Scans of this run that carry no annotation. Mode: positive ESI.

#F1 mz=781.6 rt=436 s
Strong (>30%)	722.4, 721.4, 666.3, 664.4
Medium (5-30%)	762.6, 728.4, 724.4, 723.4, 720.4, 712.6, 662.4, 598.5, 597.4, 548.5, 546.6
Weak (<5%)	763.8, 744.4, 734.6, 726.4, 663.3, 660.5, 654.6, 606.5, 599.5, 550.6

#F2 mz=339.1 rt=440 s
Strong (>30%)	321.0, 302.8, 296.6, 280.9, 280.0, 270.9, 252.8
Medium (5-30%)	323.0, 322.2, 320.1, 312.8, 294.8, 293.0, 282.0, 278.9, 265.2, 247.2, 222.8, 212.9, 210.0, 163.0, 161.9, 154.9, 149.0, 142.8, 135.0, 121.0
Weak (<5%)	108.9

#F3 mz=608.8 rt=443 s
Strong (>30%)	550.6, 492.5, 490.5
Medium (5-30%)	591.6, 590.7, 589.6, 572.7, 571.7, 552.4, 551.4, 549.7, 548.5, 540.8, 495.3, 493.7, 491.7, 488.6, 463.4, 374.8, 372.7
Weak (<5%)	570.7, 562.7, 539.9, 496.4, 482.7, 472.7, 376.8, 256.8

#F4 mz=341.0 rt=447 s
Strong (>30%)	325.9, 324.9, 323.0, 304.7, 302.8, 282.9, 280.9, 272.9
Medium (5-30%)	324.1, 322.1, 305.9, 298.8, 296.9, 296.1, 284.0, 282.0, 280.0, 272.0, 266.2, 254.9, 253.0, 224.9, 222.9, 210.0
Weak (<5%)	313.0, 294.9, 285.1, 164.9

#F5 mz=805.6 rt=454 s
Strong (>30%)	747.4, 746.4, 745.4
Medium (5-30%)	786.4, 768.1, 736.5, 688.5, 686.4, 623.5, 622.5, 621.4
Weak (<5%)	787.4, 769.7, 768.6, 766.6, 758.5, 748.5, 744.5, 738.5, 690.5, 689.6, 687.5, 678.4

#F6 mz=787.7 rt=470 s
Strong (>30%)	728.5, 670.4, 668.4
Medium (5-30%)	770.6, 769.6, 768.6, 751.4, 750.6, 740.6, 730.5, 729.6, 726.5, 720.6, 719.7, 718.6, 672.4, 671.7, 666.5, 662.5, 660.7, 554.6, 552.6, 506.3, 505.4, 504.3, 441.3
Weak (<5%)	531.3, 522.4

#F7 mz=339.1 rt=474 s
Strong (>30%)	321.2, 302.9, 296.7, 280.9, 265.2, 252.8, 247.2
Medium (5-30%)	322.3, 320.1, 294.9, 282.0, 280.1, 278.8, 270.9, 223.0, 213.0, 165.1, 163.1, 151.1, 149.1, 142.9, 135.0, 123.0, 121.0, 111.0, 109.0
Weak (<5%)	155.0, 107.0

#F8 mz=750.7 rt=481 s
Strong (>30%)	732.5, 626.5, 625.4, 496.4
Medium (5-30%)	733.5, 731.5, 714.6, 713.6, 704.7, 692.5, 691.5, 682.6, 634.5, 633.4, 632.6, 627.4, 603.5, 588.6, 571.6, 570.6, 497.4
Weak (<5%)	712.5, 635.4, 589.5, 506.3

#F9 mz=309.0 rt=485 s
Strong (>30%)	291.2, 250.9, 135.0
Medium (5-30%)	292.1, 290.2, 284.9, 272.9, 267.0, 264.0, 252.0, 248.9, 240.9, 224.3, 210.2, 192.9, 191.0, 181.0, 149.1, 147.1, 137.0, 133.0, 121.0, 118.9, 110.9, 108.9, 99.0, 96.9, 95.0

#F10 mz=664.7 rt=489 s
Strong (>30%)	607.2
Medium (5-30%)	646.5, 645.5, 619.5, 608.3, 552.3, 551.2, 548.6, 546.7, 345.2
Weak (<5%)	647.5, 628.7, 621.6, 618.8, 609.3, 547.7, 383.4, 343.1, 311.3, 309.3

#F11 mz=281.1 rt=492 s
Strong (>30%)	266.0, 265.0, 238.9, 221.0, 104.0
Medium (5-30%)	264.2, 263.1, 262.2, 244.9, 219.1, 135.1, 121.0, 96.9
Weak (<5%)	267.1, 237.0, 123.0, 94.9

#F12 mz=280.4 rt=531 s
Strong (>30%)	264.9, 262.1, 244.8, 220.9, 103.9
Medium (5-30%)	263.0, 238.8, 237.1, 236.0, 222.9, 222.0, 219.0, 164.9, 162.0
Weak (<5%)	267.0, 264.1, 261.1, 252.1, 240.8, 235.1, 220.0, 212.9, 199.0, 164.0, 163.0, 151.0, 148.0, 117.9

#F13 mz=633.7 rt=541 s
Strong (>30%)	616.2, 615.2, 604.2, 596.5, 575.0, 517.9, 516.7, 516.0, 514.8, 506.7
Medium (5-30%)	614.2, 598.6, 597.9, 597.3, 594.6, 591.2, 589.3, 588.2, 576.4, 575.9, 574.2, 566.6, 564.7, 518.7, 517.3, 508.6
Weak (<5%)	602.9, 572.7

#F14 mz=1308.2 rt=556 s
Strong (>30%)	1285.1, 1284.3, 1283.5, 1274.2, 1273.5, 1272.5, 1239.7
Medium (5-30%)	1285.7, 1279.8, 1277.1, 1262.3, 1261.4, 1260.6, 1257.0, 1255.3, 1250.4, 1249.8, 1247.9, 1240.3, 1230.7, 1205.6
Weak (<5%)	1281.5, 1276.5, 1263.2, 1245.5, 1243.5, 1238.4, 1214.6

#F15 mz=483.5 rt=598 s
Strong (>30%)	466.3, 465.4, 356.3
Medium (5-30%)	355.2
Weak (<5%)	365.2

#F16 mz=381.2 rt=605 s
Strong (>30%)	364.1, 363.0, 362.1, 322.9, 322.0, 320.9, 264.9, 254.7
Medium (5-30%)	365.1, 352.1, 344.9, 338.2, 337.1, 336.2, 335.2, 324.0, 320.0, 312.9, 309.0, 285.2, 283.2, 267.1, 264.0, 263.0, 262.0, 249.1, 244.9, 210.0

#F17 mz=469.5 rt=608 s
Strong (>30%)	451.3, 450.3
Medium (5-30%)	453.2, 452.2, 433.0, 426.2, 425.1, 412.0, 411.1, 410.1, 409.0, 400.7, 354.0, 352.9, 351.8, 350.9
Weak (<5%)	433.9, 432.1, 424.1, 422.7, 408.2, 407.1, 401.8, 385.2, 349.9, 343.0, 341.2, 340.2

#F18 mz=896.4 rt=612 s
Strong (>30%)	878.4, 877.5, 876.7, 858.8, 852.4, 837.5, 836.7, 779.7, 778.7
Medium (5-30%)	879.4, 874.6, 873.7, 872.9, 866.6, 865.7, 862.8, 859.7, 851.4, 846.9, 846.3, 838.3, 835.5, 826.6, 780.5, 777.7, 776.8, 613.6, 612.5

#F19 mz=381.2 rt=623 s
Strong (>30%)	364.0, 363.0, 362.0, 324.0, 322.9, 322.0, 320.9, 264.8, 263.9, 254.7
Medium (5-30%)	365.1, 352.2, 344.8, 343.9, 340.8, 338.1, 337.1, 336.2, 320.0, 313.9, 312.8, 311.8, 309.1, 285.2, 267.0, 262.9, 262.0, 209.9

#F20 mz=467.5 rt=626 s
Strong (>30%)	449.2
Medium (5-30%)	450.2, 448.2, 410.0, 409.0, 407.1, 398.8, 350.9
Weak (<5%)	436.3, 432.1, 431.1, 423.2, 422.1, 420.8, 408.0, 351.9, 349.8, 348.8, 339.1, 338.1, 257.1

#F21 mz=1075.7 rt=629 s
Strong (>30%)	1057.6, 1056.9, 1056.3, 1045.3, 1016.2, 958.3, 956.3, 619.3
Medium (5-30%)	1053.1, 1052.2, 1044.4, 1043.3, 1040.7, 1038.7, 1038.2, 1034.4, 1031.4, 1030.4, 1025.8, 1017.5, 1017.0, 1014.4, 1010.4, 1006.4, 960.4, 959.4, 957.5, 620.3

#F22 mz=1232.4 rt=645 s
Strong (>30%)	1214.1, 1213.1, 1212.2, 1208.2, 1207.3, 1202.7, 1202.0, 1197.5, 1196.4, 1195.5, 1194.9, 1194.2, 1185.4, 1173.5, 1172.6, 1171.9, 1171.3, 1164.2, 1163.2, 1162.3, 1116.3, 1115.3, 1114.3, 1113.2, 1112.3
Medium (5-30%)	1203.5, 1186.8, 1174.3

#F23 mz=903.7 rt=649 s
Strong (>30%)	884.1, 844.5, 834.5, 786.4, 784.4, 621.5
Medium (5-30%)	886.4, 885.4, 884.8, 879.7, 873.1, 868.5, 866.6, 865.9, 864.4, 859.5, 858.3, 856.5, 853.2, 845.5, 843.4, 842.3, 788.4, 787.5, 785.4, 782.5, 776.5, 622.5

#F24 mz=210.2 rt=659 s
Strong (>30%)	146.8, 145.8
Medium (5-30%)	192.9, 191.9, 181.0, 165.9, 82.7, 80.7
Weak (<5%)	190.9, 183.0, 170.9, 167.0

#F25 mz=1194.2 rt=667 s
Strong (>30%)	1175.4, 1174.4, 1157.3, 1156.2, 1135.9, 1134.5, 1133.8, 1125.2, 1124.2, 1078.2, 1077.3, 1076.3, 1074.2, 960.3, 958.3
Medium (5-30%)	1170.7, 1169.6, 1163.4, 1159.5, 1158.8, 1158.3, 1147.4, 1135.2, 1132.5, 1075.5, 1074.9, 1066.2, 1056.4

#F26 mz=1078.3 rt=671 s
Strong (>30%)	1059.6, 1058.8, 1054.3, 1047.7, 1041.7, 1040.8, 1020.3, 1019.6, 1019.0, 1018.2, 962.3, 961.4, 960.3, 959.3
Medium (5-30%)	1060.6, 1049.2, 1048.6, 1044.3, 1043.5, 1042.6, 1031.2, 1028.8, 1017.3, 1010.2, 1009.5, 1008.7, 958.3, 903.5

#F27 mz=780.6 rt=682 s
Strong (>30%)	722.3, 664.3, 662.5
Medium (5-30%)	761.4, 721.4, 720.4, 661.9, 548.5, 546.4
Weak (<5%)	762.4, 743.6, 726.4, 660.5, 606.5, 497.4

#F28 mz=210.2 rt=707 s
Strong (>30%)	146.9, 145.9
Medium (5-30%)	192.9, 191.9, 183.0, 181.0, 166.0, 82.7, 80.7
Weak (<5%)	194.1, 190.9, 182.0, 174.0, 170.9, 167.0, 62.8

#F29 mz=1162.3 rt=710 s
Strong (>30%)	1143.5, 1142.7, 1132.5, 1127.4, 1126.2, 1125.3, 1124.3, 1104.1, 1103.2, 1102.3, 1094.3, 1093.3, 1046.3, 1045.4, 1044.4, 1043.4, 1036.2
Medium (5-30%)	1144.8, 1144.1, 1139.0, 1138.4, 1137.7, 1131.8, 1128.1, 1126.8, 1115.3, 1092.3, 1034.4

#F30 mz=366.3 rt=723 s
Strong (>30%)	347.0, 305.0, 202.9
Medium (5-30%)	348.1, 308.7, 306.1, 204.0, 184.9
Weak (<5%)	349.1, 335.0, 307.0, 275.0

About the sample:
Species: Candida catenulata
Acquired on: LTQ FT
Run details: material: microbial culture; method: flow-probe liquid microjunction sampling, LTQ FT, MS1
Dataset: 40 Microbial Strains Worldwide Real-Time Metabolomics Using Flow-Probe Raw Thermo Files
Accession: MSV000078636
